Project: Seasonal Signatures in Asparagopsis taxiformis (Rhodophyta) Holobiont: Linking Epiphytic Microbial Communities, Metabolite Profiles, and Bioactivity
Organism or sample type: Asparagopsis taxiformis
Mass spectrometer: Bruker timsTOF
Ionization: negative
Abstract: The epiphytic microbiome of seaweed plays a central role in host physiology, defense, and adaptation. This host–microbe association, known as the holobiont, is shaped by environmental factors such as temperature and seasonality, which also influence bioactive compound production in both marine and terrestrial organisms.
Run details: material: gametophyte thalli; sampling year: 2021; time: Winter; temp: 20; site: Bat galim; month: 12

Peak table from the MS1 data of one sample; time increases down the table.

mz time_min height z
596.3798 11.06 1.6e3 -
443.1418 11.09 2.7e3 -
383.1750 11.09 2.5e3 -
421.1492 11.09 1.7e3 -
172.9108 11.11 1.8e3 -
404.3280 11.11 1.1e3 -
578.4804 11.13 2.7e3 -
791.5408 11.13 2.0e3 -
451.4524 11.13 1.9e3 -
747.5445 11.13 1.8e3 -
158.9393 11.13 1.6e3 -
999.4287 11.13 1.4e3 -
294.1797 11.13 1.4e3 -
467.4471 11.13 1.2e3 -
577.4481 11.13 1.2e3 -
973.3857 11.15 2.5e3 -
985.4019 11.15 2.3e3 -
411.1700 11.15 2.3e3 -
641.4582 11.15 2.2e3 -
645.5141 11.15 2.1e3 -
582.3591 11.15 1.9e3 -
975.3848 11.15 1.8e3 -
725.4549 11.15 1.7e3 -
585.4530 11.15 1.6e3 -
937.4107 11.15 1.4e3 -
792.5461 11.17 2.0e3 1
250.1452 11.17 1.7e3 -
986.3855 11.17 1.5e3 -
722.4228 11.17 1.4e3 -
691.5222 11.17 1.3e3 -
343.0206 11.19 2.6e3 -
994.4135 11.19 2.3e3 -
609.4537 11.19 1.6e3 -
214.8355 11.19 1.5e3 -
563.4664 11.19 1.4e3 -
768.4289 11.19 1.4e3 -
299.0449 11.21 2.6e3 -
595.4534 11.21 2.2e3 -
861.5737 11.21 1.7e3 -
655.3069 11.21 1.5e3 -
935.4514 11.23 2.7e3 -
320.9984 11.23 2.5e3 -
847.5572 11.23 1.9e3 -
592.4344 11.23 1.8e3 -
602.4649 11.23 1.4e3 -
1008.4287 11.23 1.2e3 -
102.9571 11.25 1.3e3 -
831.5852 11.26 2.0e3 -
144.9649 11.26 2.0e3 -
726.6254 11.33 1.9e3 -
807.5395 11.33 1.6e3 -
326.2703 11.35 2.4e3 -
496.2819 11.37 2.3e3 -
391.0211 11.37 1.9e3 -
556.3020 11.37 1.7e3 -
703.2997 11.37 1.3e3 -
476.2760 11.40 2.9e3 -
101.9338 11.44 2.2e3 -
717.6055 11.47 2.4e3 -
234.9207 11.54 1.8e3 -
579.4990 11.56 1.7e3 -
997.6095 11.56 1.5e3 -
115.9207 11.58 2.3e3 -
718.5978 11.58 2.2e3 -
174.9539 11.60 1.8e3 -
216.8538 11.64 1.7e3 -
566.4794 11.64 1.4e3 -
119.9242 11.66 1.4e3 -
174.8874 11.68 2.2e3 -
378.8522 11.68 2.2e3 -
100.9680 11.68 2.1e3 -
298.8793 11.68 2.0e3 -
416.8141 11.68 2.0e3 -
316.8893 11.68 2.0e3 -
320.8812 11.68 1.9e3 -
290.9036 11.68 1.6e3 -
137.8918 11.68 1.5e3 -
382.8423 11.68 1.2e3 -
376.8564 11.70 2.8e3 -
239.9117 11.70 2.1e3 -
132.9000 11.70 2.1e3 -
300.8750 11.70 1.6e3 -
184.8639 11.70 1.5e3 -
380.8478 11.70 1.3e3 -
156.9436 11.72 1.8e3 -
374.8605 11.72 1.7e3 -
356.8484 11.73 1.8e3 -
226.8306 11.73 1.4e3 -
134.9732 11.77 2.2e3 -
138.9105 11.79 2.6e3 -
156.9551 11.79 1.5e3 -
119.9469 11.80 2.0e3 -
180.9265 11.86 2.4e3 -
178.9029 11.86 2.4e3 -
248.8954 11.87 1.7e3 -
116.9725 11.89 2.1e3 -
288.8882 11.89 1.9e3 -
120.9489 11.91 1.6e3 -
368.8371 11.91 1.2e3 -
498.8204 11.95 1.5e3 -
